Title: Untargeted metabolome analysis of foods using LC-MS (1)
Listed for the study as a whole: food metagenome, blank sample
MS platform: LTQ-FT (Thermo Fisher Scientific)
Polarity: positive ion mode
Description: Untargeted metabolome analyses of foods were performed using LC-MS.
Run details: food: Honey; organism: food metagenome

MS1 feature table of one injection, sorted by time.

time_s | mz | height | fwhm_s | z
4052 | 522.202 | 8.1e3 | 52 | -
4054 | 290.096 | 4.9e3 | 28 | -
4057 | 962.237 | 1.2e4 | 9 | -
4057 | 967.407 | 1.1e4 | 20 | -
4057 | 748.635 | 9.5e3 | 79 | -
4059 | 561.192 | 9.8e3 | 237 | -
4059 | 483.723 | 7.5e3 | 21 | -
4059 | 460.371 | 7.1e3 | 17 | -
4059 | 613.692 | 5.1e3 | 23 | -
4061 | 535.837 | 5.6e4 | 6 | -
4061 | 576.097 | 4.6e4 | 6 | -
4061 | 316.035 | 1.8e4 | 8 | -
4061 | 321.013 | 1.7e4 | 10 | -
4061 | 612.643 | 1.5e4 | 152 | -
4061 | 562.070 | 1.2e4 | 57 | -
4061 | 365.105 | 8.3e3 | 41 | -
4061 | 179.538 | 6.0e3 | 27 | -
4061 | 343.124 | 4.2e3 | 8 | -
4065 | 445.223 | 9.4e3 | 416 | -
4069 | 318.300 | 5.8e3 | 8 | -
4069 | 283.261 | 5.7e3 | 17 | -
4069 | 362.253 | 5.0e3 | 165 | -
4071 | 385.216 | 6.2e3 | 11 | -
4071 | 458.276 | 6.1e3 | 34 | -
4073 | 519.210 | 9.2e3 | 138 | -
4076 | 318.227 | 5.7e3 | 62 | -
4076 | 613.690 | 4.9e3 | 29 | -
4076 | 389.230 | 3.9e3 | 17 | -
4078 | 473.216 | 1.8e4 | 19 | -
4078 | 253.092 | 4.8e3 | 41 | -
4078 | 343.210 | 4.5e3 | 20 | -
4078 | 371.225 | 4.4e3 | 31 | -
4080 | 145.050 | 4.1e3 | 30 | -
4083 | 309.204 | 4.4e3 | 24 | -
4084 | 461.197 | 5.2e3 | 57 | -
4086 | 414.045 | 4.7e4 | 8 | -
4086 | 385.208 | 7.1e3 | 22 | -
4086 | 522.199 | 6.1e3 | 23 | -
4088 | 560.319 | 9.1e3 | 198 | -
4088 | 399.179 | 6.9e3 | 116 | -
4088 | 404.282 | 6.5e3 | 109 | -
4091 | 369.223 | 7.3e3 | 53 | -
4093 | 396.259 | 7.5e3 | 56 | -
4093 | 383.261 | 5.4e3 | 59 | -
4095 | 445.220 | 7.2e3 | 15 | -
4097 | 436.174 | 8.6e3 | 35 | -
4100 | 341.191 | 4.3e3 | 26 | -
4103 | 610.566 | 6.6e3 | 20 | -
4105 | 277.179 | 1.3e4 | 18 | -
4105 | 355.229 | 1.3e4 | 441 | -
4105 | 839.160 | 5.9e3 | 26 | -
4105 | 1127.646 | 5.9e3 | 25 | -
4105 | 379.252 | 5.3e3 | 26 | -
4105 | 343.211 | 5.2e3 | 67 | -
4105 | 411.195 | 5.0e3 | 33 | -
4109 | 409.278 | 6.2e3 | 16 | -
4110 | 277.092 | 4.9e3 | 87 | -
4113 | 414.234 | 6.9e3 | 46 | -
4116 | 562.951 | 1.2e4 | 44 | -
4116 | 563.830 | 6.1e3 | 22 | -
4116 | 447.213 | 4.0e3 | 21 | -
4118 | 464.358 | 2.4e4 | 42 | 1
4118 | 959.664 | 8.3e3 | 41 | -
4118 | 271.190 | 4.5e3 | 46 | -
4121 | 747.090 | 8.1e3 | 31 | -
4124 | 1124.106 | 7.0e3 | 41 | -
4127 | 279.159 | 4.3e3 | 22 | -
4130 | 329.232 | 6.3e3 | 26 | -
4135 | 658.401 | 1.2e4 | 14 | -
4136 | 517.716 | 9.0e3 | 18 | -
4136 | 641.370 | 8.7e3 | 16 | -
4136 | 362.251 | 4.0e3 | 28 | -
4139 | 615.792 | 5.7e3 | 13 | -
4144 | 399.254 | 7.8e3 | 147 | -
4144 | 269.211 | 6.1e3 | 42 | -
4144 | 277.091 | 4.4e3 | 24 | -
4146 | 427.211 | 7.0e3 | 121 | -
4147 | 847.066 | 6.7e3 | 20 | -
4150 | 519.330 | 1.2e4 | 18 | -
4152 | 964.824 | 1.2e4 | 89 | -
4152 | 610.563 | 6.7e3 | 16 | -
4152 | 342.140 | 6.3e3 | 190 | -
4152 | 404.284 | 5.0e3 | 18 | -
4153 | 383.203 | 1.2e4 | 507 | -
4157 | 414.045 | 2.4e4 | 16 | -
4157 | 367.210 | 1.8e4 | 16 | -
4157 | 1124.119 | 9.4e3 | 29 | -
4157 | 522.200 | 8.5e3 | 55 | -
4157 | 341.195 | 4.4e3 | 38 | -
4160 | 325.196 | 5.6e3 | 44 | -
4163 | 1120.597 | 8.9e3 | 33 | -
4168 | 962.236 | 9.3e3 | 14 | -
4168 | 516.970 | 7.5e3 | 124 | -
4168 | 287.221 | 6.3e3 | 110 | -
4168 | 411.198 | 5.8e3 | 11 | -
4168 | 336.237 | 4.4e3 | 16 | -
4170 | 392.284 | 1.0e4 | 406 | -
4170 | 561.193 | 8.8e3 | 59 | -
4173 | 309.148 | 9.1e3 | 20 | -
4175 | 376.233 | 4.6e3 | 49 | -
4175 | 332.280 | 4.3e3 | 52 | -
4177 | 387.236 | 2.0e4 | 18 | -
4179 | 413.232 | 2.1e4 | 337 | 1
4179 | 369.224 | 1.3e4 | 165 | -
4179 | 399.235 | 1.1e4 | 21 | -
4179 | 404.266 | 7.2e3 | 23 | -
4179 | 522.198 | 6.1e3 | 25 | -
4181 | 517.713 | 9.0e3 | 26 | -
4181 | 563.834 | 6.9e3 | 45 | -
4181 | 351.215 | 5.9e3 | 14 | -
4181 | 327.216 | 5.0e3 | 110 | -
4184 | 610.561 | 7.2e3 | 37 | -
4184 | 365.194 | 5.5e3 | 44 | -
4186 | 560.318 | 8.7e3 | 62 | -
4186 | 447.215 | 5.6e3 | 58 | -
4189 | 750.204 | 1.0e4 | 19 | -
4189 | 375.254 | 5.1e3 | 19 | -
4189 | 392.184 | 4.6e3 | 21 | -
4189 | 343.124 | 4.4e3 | 47 | -
4191 | 959.672 | 1.0e4 | 74 | -
4191 | 519.209 | 7.8e3 | 14 | -
4191 | 1124.099 | 7.4e3 | 36 | -
4191 | 444.298 | 4.3e3 | 15 | -
4194 | 427.290 | 5.0e3 | 30 | -
4198 | 305.087 | 4.6e3 | 18 | -
4198 | 371.225 | 4.5e3 | 10 | -
4202 | 353.226 | 4.8e3 | 30 | -
4202 | 332.279 | 4.5e3 | 47 | -
4204 | 381.243 | 1.0e4 | 68 | -
4204 | 429.206 | 1.0e4 | 226 | -
4205 | 422.293 | 6.7e3 | 46 | -
4205 | 847.060 | 6.1e3 | 24 | -
4205 | 367.206 | 6.1e3 | 18 | -
4207 | 962.242 | 1.1e4 | 59 | -
4207 | 445.223 | 9.0e3 | 173 | -
4209 | 1120.592 | 1.0e4 | 29 | -
4212 | 1127.641 | 7.5e3 | 42 | -
4215 | 471.200 | 1.9e4 | 20 | 1
4215 | 529.279 | 1.0e4 | 20 | -
4215 | 483.722 | 4.9e3 | 23 | -
4217 | 562.070 | 1.2e4 | 127 | -
4217 | 522.202 | 8.5e3 | 60 | -
4220 | 959.674 | 1.1e4 | 81 | -
4220 | 505.351 | 9.0e3 | 30 | -
4220 | 295.226 | 6.8e3 | 194 | -
4223 | 517.716 | 8.6e3 | 52 | -
4223 | 461.196 | 5.1e3 | 39 | -
4226 | 376.287 | 1.1e4 | 231 | -
4226 | 747.085 | 8.4e3 | 17 | -
4226 | 1124.106 | 7.1e3 | 17 | -
4228 | 395.222 | 9.8e3 | 121 | -
4230 | 390.266 | 1.4e4 | 118 | -
4230 | 964.816 | 1.2e4 | 73 | -
4230 | 325.195 | 4.0e3 | 23 | -
4232 | 228.196 | 3.0e4 | 33 | -
4235 | 321.170 | 5.5e3 | 17 | -
4237 | 416.263 | 8.6e3 | 18 | -
4237 | 404.282 | 7.9e3 | 72 | -
4240 | 399.236 | 2.2e4 | 23 | -
4240 | 171.552 | 3.9e3 | 18 | -
4248 | 447.217 | 5.5e3 | 48 | -
4248 | 365.272 | 4.4e3 | 38 | -
4248 | 391.250 | 4.4e3 | 67 | -
4250 | 409.280 | 6.5e3 | 141 | -
4254 | 747.087 | 7.8e3 | 46 | -
4254 | 243.177 | 6.3e3 | 38 | -
4256 | 562.950 | 1.2e4 | 129 | -
4258 | 458.278 | 6.2e3 | 161 | -
4264 | 325.195 | 4.4e3 | 57 | -
4266 | 359.261 | 1.2e4 | 412 | -
4266 | 560.317 | 7.8e3 | 78 | -
4266 | 327.216 | 6.1e3 | 28 | -
4266 | 362.253 | 5.3e3 | 140 | -
4268 | 289.237 | 6.0e3 | 15 | -
4268 | 207.159 | 4.4e3 | 15 | -
4270 | 229.143 | 1.1e4 | 22 | -
4270 | 505.352 | 4.5e3 | 12 | -
4270 | 391.250 | 3.9e3 | 35 | -
4273 | 399.254 | 7.2e3 | 49 | -
4276 | 381.243 | 9.1e3 | 73 | -
4276 | 394.298 | 8.5e3 | 133 | -
4276 | 675.752 | 6.2e3 | 22 | -
4279 | 422.298 | 4.7e3 | 23 | -
4281 | 431.243 | 9.9e3 | 187 | -
4281 | 846.081 | 4.4e3 | 18 | -
4285 | 271.081 | 6.4e3 | 53 | -
4285 | 461.195 | 4.6e3 | 34 | -
4287 | 315.195 | 1.6e4 | 22 | -
4287 | 516.969 | 5.5e3 | 13 | -
4294 | 364.269 | 2.0e4 | 195 | -
4296 | 341.250 | 1.7e4 | 350 | -
4296 | 353.228 | 6.8e3 | 37 | -
4296 | 287.221 | 6.0e3 | 122 | -
4296 | 313.237 | 5.9e3 | 150 | -
4298 | 385.200 | 9.6e3 | 22 | -
4298 | 1124.106 | 7.3e3 | 18 | -
4298 | 293.212 | 4.4e3 | 41 | -
4301 | 346.258 | 1.4e4 | 284 | -
4301 | 351.213 | 7.4e3 | 30 | -
4301 | 406.261 | 4.9e3 | 16 | -
4303 | 408.277 | 2.4e4 | 337 | -
4303 | 343.266 | 1.9e4 | 489 | -
4303 | 673.216 | 7.0e3 | 31 | -
4303 | 378.285 | 5.3e3 | 32 | -
4303 | 371.223 | 4.3e3 | 19 | -
4303 | 376.231 | 4.1e3 | 20 | -
4303 | 195.088 | 4.1e3 | 14 | -
4303 | 327.117 | 3.9e3 | 26 | -
4305 | 414.234 | 4.9e3 | 37 | -
4310 | 302.305 | 1.3e4 | 23 | -
4310 | 360.150 | 1.2e4 | 37 | -
4312 | 964.820 | 1.2e4 | 25 | -
4316 | 1120.613 | 1.1e4 | 32 | -
4316 | 365.105 | 1.1e4 | 28 | -
4316 | 847.061 | 6.9e3 | 23 | -
4316 | 290.075 | 6.5e3 | 23 | -
4319 | 535.837 | 6.1e4 | 14 | -
4319 | 321.013 | 2.9e4 | 12 | -
4319 | 316.035 | 2.9e4 | 12 | -
4319 | 275.009 | 2.0e4 | 12 | -
4319 | 967.418 | 1.4e4 | 103 | -
4319 | 750.207 | 1.4e4 | 16 | -
4319 | 614.738 | 1.4e4 | 160 | -
4319 | 199.988 | 1.3e4 | 14 | -
4319 | 959.676 | 1.2e4 | 38 | -
4319 | 220.557 | 7.7e3 | 24 | -
4322 | 688.477 | 5.3e4 | 18 | 1
4322 | 266.232 | 2.6e4 | 39 | -
4324 | 249.206 | 4.2e4 | 39 | 1
4326 | 391.250 | 4.4e3 | 23 | -
4328 | 755.396 | 1.0e4 | 18 | -
4330 | 432.238 | 5.9e4 | 29 | 1
4330 | 285.133 | 2.5e4 | 22 | -
4330 | 471.248 | 1.7e4 | 18 | -
4330 | 267.122 | 1.6e4 | 18 | -
4330 | 843.095 | 1.6e4 | 38 | -
4330 | 799.407 | 1.5e4 | 26 | -
4330 | 748.642 | 1.0e4 | 30 | -
4330 | 801.409 | 8.1e3 | 8 | -
4330 | 387.144 | 7.3e3 | 22 | -
4330 | 271.189 | 6.4e3 | 39 | -
4330 | 874.292 | 6.1e3 | 9 | -
4330 | 790.624 | 5.3e3 | 11 | -
4332 | 696.467 | 1.7e4 | 18 | -
4332 | 488.263 | 1.1e4 | 18 | -
4332 | 560.319 | 9.6e3 | 88 | -
4332 | 460.352 | 8.1e3 | 26 | -
4332 | 800.401 | 7.1e3 | 22 | -
4332 | 846.067 | 7.1e3 | 27 | -
4332 | 615.791 | 6.1e3 | 68 | -
4332 | 343.209 | 5.2e3 | 46 | -
4334 | 457.232 | 1.5e4 | 22 | -
4334 | 785.428 | 1.0e4 | 18 | -
4334 | 1124.109 | 9.2e3 | 14 | -
4334 | 1125.867 | 8.2e3 | 32 | -
4334 | 552.257 | 7.5e3 | 22 | -
4334 | 790.559 | 6.6e3 | 15 | -
4334 | 445.234 | 5.6e3 | 22 | -
4337 | 1127.623 | 1.1e4 | 16 | -
4337 | 817.415 | 9.7e3 | 20 | -
4340 | 327.216 | 5.2e3 | 50 | -
4351 | 413.233 | 1.8e4 | 52 | -
4353 | 426.288 | 1.5e4 | 40 | -
4353 | 346.258 | 1.3e4 | 32 | -
4353 | 369.224 | 1.1e4 | 28 | -
4353 | 394.298 | 8.5e3 | 24 | -
4353 | 220.557 | 5.2e3 | 19 | -
4353 | 399.254 | 4.5e3 | 21 | -
4356 | 408.277 | 1.7e4 | 32 | -
4356 | 376.287 | 9.8e3 | 28 | -
4356 | 327.271 | 9.5e3 | 218 | -
4356 | 351.214 | 9.0e3 | 21 | -
4356 | 445.223 | 6.6e3 | 21 | -
4356 | 360.150 | 5.4e3 | 32 | -
4356 | 361.278 | 4.7e3 | 11 | -
4356 | 325.212 | 4.4e3 | 29 | -
4358 | 364.269 | 2.2e4 | 32 | -
4358 | 311.221 | 1.4e4 | 130 | -
4358 | 390.266 | 8.9e3 | 28 | -
4358 | 360.238 | 5.6e3 | 16 | -
4358 | 329.234 | 5.1e3 | 16 | -
4361 | 289.237 | 2.7e4 | 21 | -
4361 | 381.243 | 9.1e3 | 32 | -
4361 | 422.256 | 5.7e3 | 19 | -
4361 | 360.278 | 4.8e3 | 16 | -
4364 | 297.242 | 1.0e4 | 305 | -
4364 | 385.200 | 7.0e3 | 30 | -
4364 | 383.200 | 4.7e3 | 23 | -
4375 | 639.260 | 1.4e4 | 19 | -
4383 | 373.239 | 2.4e4 | 23 | -
4383 | 603.059 | 1.5e4 | 23 | -
4387 | 561.193 | 4.3e4 | 28 | -
4387 | 856.139 | 2.1e4 | 29 | -
4387 | 505.099 | 1.7e4 | 19 | -
4387 | 253.037 | 1.5e4 | 23 | -
4387 | 253.139 | 1.3e4 | 31 | -
4389 | 562.951 | 5.7e4 | 28 | -
4389 | 614.739 | 5.5e4 | 26 | -
4389 | 524.137 | 5.4e4 | 17 | -
4389 | 560.319 | 4.3e4 | 29 | -
4389 | 563.832 | 4.1e4 | 22 | -
4389 | 748.642 | 3.7e4 | 32 | -
4389 | 1124.102 | 3.3e4 | 29 | -
4389 | 675.748 | 2.9e4 | 29 | -
4389 | 859.116 | 2.6e4 | 34 | -
4392 | 962.246 | 4.7e4 | 22 | -
4392 | 658.159 | 3.0e4 | 10 | -
4392 | 253.121 | 2.1e4 | 23 | -
4392 | 253.056 | 2.0e4 | 28 | -
4392 | 253.050 | 1.9e4 | 39 | -
4392 | 250.655 | 1.6e4 | 23 | -
4392 | 253.133 | 1.4e4 | 22 | -
4395 | 612.644 | 4.3e4 | 34 | -
4395 | 615.787 | 3.7e4 | 26 | -
4395 | 518.834 | 2.2e4 | 20 | -
4397 | 795.474 | 4.9e4 | 22 | -
4397 | 855.131 | 3.5e4 | 32 | -
4397 | 959.677 | 3.2e4 | 40 | -
4406 | 846.066 | 1.1e4 | 32 | -
4417 | 266.232 | 6.9e3 | 183 | -
4420 | 401.252 | 5.5e4 | 20 | 1
4420 | 418.280 | 1.9e4 | 20 | -
4420 | 383.242 | 1.6e4 | 23 | -
4425 | 409.162 | 1.1e4 | 20 | -
4427 | 387.180 | 2.5e4 | 25 | -
4427 | 404.206 | 8.8e3 | 23 | -
4429 | 451.268 | 1.2e4 | 21 | -
4429 | 418.220 | 5.0e3 | 19 | -
4432 | 460.359 | 8.1e3 | 17 | -
4432 | 344.269 | 4.6e3 | 10 | -
4434 | 963.534 | 8.5e3 | 18 | -
4437 | 673.222 | 8.5e3 | 51 | -
4437 | 427.211 | 6.4e3 | 25 | -
4439 | 962.538 | 8.5e3 | 18 | -
4439 | 397.233 | 7.9e3 | 18 | -
4441 | 329.232 | 4.5e3 | 31 | -
4443 | 390.266 | 7.4e3 | 49 | -
4445 | 748.639 | 8.4e3 | 20 | -
4445 | 383.202 | 5.8e3 | 167 | -
4445 | 615.791 | 5.3e3 | 17 | -
4445 | 287.221 | 5.1e3 | 148 | -
4445 | 461.191 | 4.6e3 | 35 | -
4450 | 367.195 | 5.2e3 | 25 | -
4450 | 325.213 | 4.1e3 | 43 | -
4450 | 342.251 | 4.0e3 | 40 | -
4452 | 313.237 | 1.5e4 | 33 | -
4454 | 335.218 | 7.3e3 | 35 | -
4454 | 395.223 | 6.7e3 | 113 | -
4454 | 846.061 | 5.8e3 | 23 | -
4461 | 610.563 | 5.4e3 | 36 | -
4461 | 327.215 | 4.3e3 | 90 | -
4464 | 367.187 | 6.1e3 | 18 | -
4466 | 612.643 | 1.0e4 | 44 | -
4466 | 550.394 | 8.8e3 | 40 | -
4466 | 1120.617 | 8.8e3 | 49 | -
4466 | 560.757 | 5.7e3 | 32 | -
4466 | 391.249 | 5.2e3 | 79 | -
4469 | 361.279 | 5.6e3 | 32 | -
4469 | 387.217 | 5.1e3 | 84 | -
4472 | 413.233 | 2.0e4 | 244 | -
4472 | 484.258 | 1.1e4 | 18 | -
4476 | 362.253 | 4.8e3 | 31 | -
4479 | 378.248 | 8.3e3 | 215 | -
4479 | 458.278 | 7.5e3 | 131 | -
4481 | 409.279 | 6.2e3 | 142 | -
4481 | 414.235 | 5.4e3 | 107 | -
4481 | 1122.372 | 5.3e3 | 23 | -
4481 | 361.276 | 5.3e3 | 31 | -
4483 | 520.714 | 5.9e3 | 18 | -
4483 | 427.291 | 4.8e3 | 46 | -
4483 | 461.195 | 4.0e3 | 31 | -
4485 | 614.737 | 1.1e4 | 23 | -
4485 | 517.346 | 5.1e3 | 43 | -
4485 | 281.247 | 4.5e3 | 59 | -
4488 | 397.236 | 4.7e3 | 62 | -
4488 | 406.262 | 4.7e3 | 23 | -
4488 | 293.210 | 4.6e3 | 39 | -
4491 | 431.243 | 1.1e4 | 198 | -
4491 | 561.193 | 9.7e3 | 30 | -
4497 | 1056.567 | 1.2e4 | 24 | -
4497 | 305.087 | 4.0e3 | 65 | -
4502 | 1043.584 | 4.0e4 | 25 | 3
4502 | 440.267 | 1.1e4 | 207 | -
4502 | 1056.900 | 9.0e3 | 24 | -
4507 | 369.224 | 1.6e4 | 214 | -
4510 | 964.819 | 1.2e4 | 106 | -
4510 | 392.284 | 8.3e3 | 119 | -
4513 | 962.242 | 1.1e4 | 34 | -
4513 | 677.013 | 7.5e3 | 47 | -
4513 | 367.190 | 6.7e3 | 48 | -
4513 | 253.071 | 4.3e3 | 64 | -
4516 | 257.193 | 6.0e3 | 64 | -
4519 | 299.200 | 1.8e4 | 22 | -
4519 | 747.086 | 9.7e3 | 108 | -
4519 | 399.235 | 7.2e3 | 20 | -
4519 | 447.216 | 6.0e3 | 137 | -
4519 | 347.262 | 5.1e3 | 116 | -
4519 | 415.227 | 4.8e3 | 77 | -
4519 | 285.206 | 4.1e3 | 31 | -
4523 | 328.248 | 4.7e3 | 103 | -
